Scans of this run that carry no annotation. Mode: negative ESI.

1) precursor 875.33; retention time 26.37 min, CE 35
625.92 6
668.15 8
709.95 21
727.81 100
728.75 1
828.33 25
828.94 64

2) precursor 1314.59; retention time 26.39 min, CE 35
1268.27 100

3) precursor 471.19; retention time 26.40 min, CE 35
136.95 6
160.90 16
188.89 7
220.88 100
263.09 13
277.09 9
305.01 17
306.16 28
309.13 10
334.16 6
364.77 16
384.97 7
402.19 14
403.00 12
412.70 11
424.23 42
424.89 99
425.93 12
427.06 17
451.55 13
452.91 10
453.89 7

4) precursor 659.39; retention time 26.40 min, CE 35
589.96 3
592.00 1
599.28 100
600.41 32
611.89 1
613.19 3

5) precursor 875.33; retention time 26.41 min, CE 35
625.86 5
668.24 10
709.99 25
727.82 100
728.90 3
828.16 13
828.80 77
829.52 2

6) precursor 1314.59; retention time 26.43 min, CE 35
1268.31 100

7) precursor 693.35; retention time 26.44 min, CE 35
365.25 2
407.20 6
408.22 1
449.30 1
529.25 100
530.23 29
531.23 5
555.28 3
571.27 21
572.27 8
583.33 3
584.41 1
675.30 1
676.28 1

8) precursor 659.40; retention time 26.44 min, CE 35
590.01 2
590.86 1
591.88 2
599.30 100
600.35 36
611.78 2
612.89 2
613.61 3

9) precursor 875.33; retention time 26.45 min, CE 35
625.82 5
668.15 9
710.03 22
727.84 100
810.54 2
828.66 93

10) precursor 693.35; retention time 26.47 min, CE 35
365.35 4
407.23 5
408.31 1
529.27 100
530.26 32
531.31 3
555.17 3
571.24 23
572.25 7
573.26 1
583.25 3
584.19 1
675.30 2

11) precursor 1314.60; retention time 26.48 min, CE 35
1268.33 100

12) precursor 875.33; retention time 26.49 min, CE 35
524.92 1
625.76 6
668.05 10
710.02 22
710.92 1
727.80 100
810.70 1
827.09 1
828.69 91
829.60 1

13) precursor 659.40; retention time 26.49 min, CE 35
589.72 2
590.92 1
591.97 2
599.38 100
600.36 35
611.70 2
613.06 3
614.11 2

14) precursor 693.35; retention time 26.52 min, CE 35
365.28 3
407.26 5
449.28 1
529.28 100
530.26 30
531.36 5
555.13 2
571.27 24
572.28 8
573.22 1
583.27 3
584.34 1
675.26 1

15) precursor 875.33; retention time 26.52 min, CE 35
625.88 4
668.19 9
710.03 24
727.77 100
751.03 1
828.08 9
828.75 73

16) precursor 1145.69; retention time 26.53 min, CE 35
611.14 7
693.29 37
795.16 8
843.15 5
857.38 10
919.44 9
1005.20 11
1041.24 100
1051.44 5
1055.53 5
1077.11 5
1081.36 21
1090.83 10
1097.19 15
1097.81 11
1098.58 63
1099.49 5
1100.73 5
1107.22 5
1108.81 14
1125.78 5
1128.34 7

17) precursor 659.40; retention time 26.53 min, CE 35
589.78 2
590.89 2
599.30 100
600.32 32
611.94 1
612.75 1
613.66 1

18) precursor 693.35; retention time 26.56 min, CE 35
365.30 2
407.30 4
449.23 1
529.23 100
530.17 31
531.28 4
555.18 1
571.22 21
572.25 8
573.37 1
583.25 3
675.29 1

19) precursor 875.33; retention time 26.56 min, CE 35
625.69 5
668.04 10
709.97 25
727.24 9
727.86 98
728.62 1
806.84 1
810.12 1
810.81 2
827.06 1
828.74 100

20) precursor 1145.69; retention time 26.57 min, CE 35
383.14 4
715.49 5
731.15 5
766.45 5
857.31 14
945.11 6
983.06 15
984.91 6
992.50 4
1004.28 7
1005.45 7
1008.44 8
1033.27 7
1041.29 100
1042.33 6
1046.60 6
1053.91 8
1081.41 34
1097.78 8
1099.31 22
1122.91 5
1126.42 6

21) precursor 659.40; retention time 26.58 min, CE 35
589.83 3
590.88 1
592.03 2
599.32 100
600.29 36
613.12 2
614.29 1
635.61 1

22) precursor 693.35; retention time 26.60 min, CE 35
365.22 3
407.21 5
408.34 1
449.33 1
529.28 100
530.25 32
531.26 3
555.29 2
571.26 22
572.24 8
573.25 1
583.26 4
584.29 1
675.28 2
676.29 1

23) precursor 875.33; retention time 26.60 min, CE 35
524.95 1
625.53 4
668.13 11
709.95 21
727.84 100
828.18 13
828.79 84
829.68 2

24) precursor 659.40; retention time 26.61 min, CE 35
589.77 2
590.88 1
591.95 1
599.32 100
600.30 33
612.90 1

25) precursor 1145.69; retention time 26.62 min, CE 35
693.32 8
782.92 3
814.31 3
881.04 6
957.03 4
960.28 4
963.11 4
994.90 4
1014.56 7
1041.17 100
1049.23 4
1063.20 9
1064.33 5
1076.14 5
1078.80 4
1081.35 20
1097.18 9
1098.62 53
1099.34 10
1102.43 5
1114.25 4
1125.52 3

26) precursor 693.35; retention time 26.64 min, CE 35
365.36 3
407.21 5
529.27 100
530.23 29
531.23 4
555.19 2
571.25 21
572.30 7
583.26 4
675.26 2

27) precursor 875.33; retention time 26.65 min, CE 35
524.84 2
625.77 5
668.08 8
709.96 22
727.78 100
828.01 12
828.78 70
829.72 1

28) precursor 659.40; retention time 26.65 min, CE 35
589.81 2
590.92 2
599.28 100
600.32 37
612.13 2
613.24 4

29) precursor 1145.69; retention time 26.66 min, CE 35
404.39 4
466.40 4
694.33 5
738.05 6
951.09 4
982.27 6
993.32 5
1005.35 5
1040.81 32
1041.44 100
1048.59 5
1063.19 9
1080.97 17
1081.60 25
1093.34 8
1097.23 21
1099.00 77
1101.06 5
1110.07 6
1113.18 8
1127.01 6
1128.24 10

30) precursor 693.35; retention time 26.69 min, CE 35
365.21 3
407.32 5
408.31 1
529.27 100
530.28 31
531.30 5
555.18 3
571.34 23
572.33 7
573.44 2
583.26 4
675.11 1
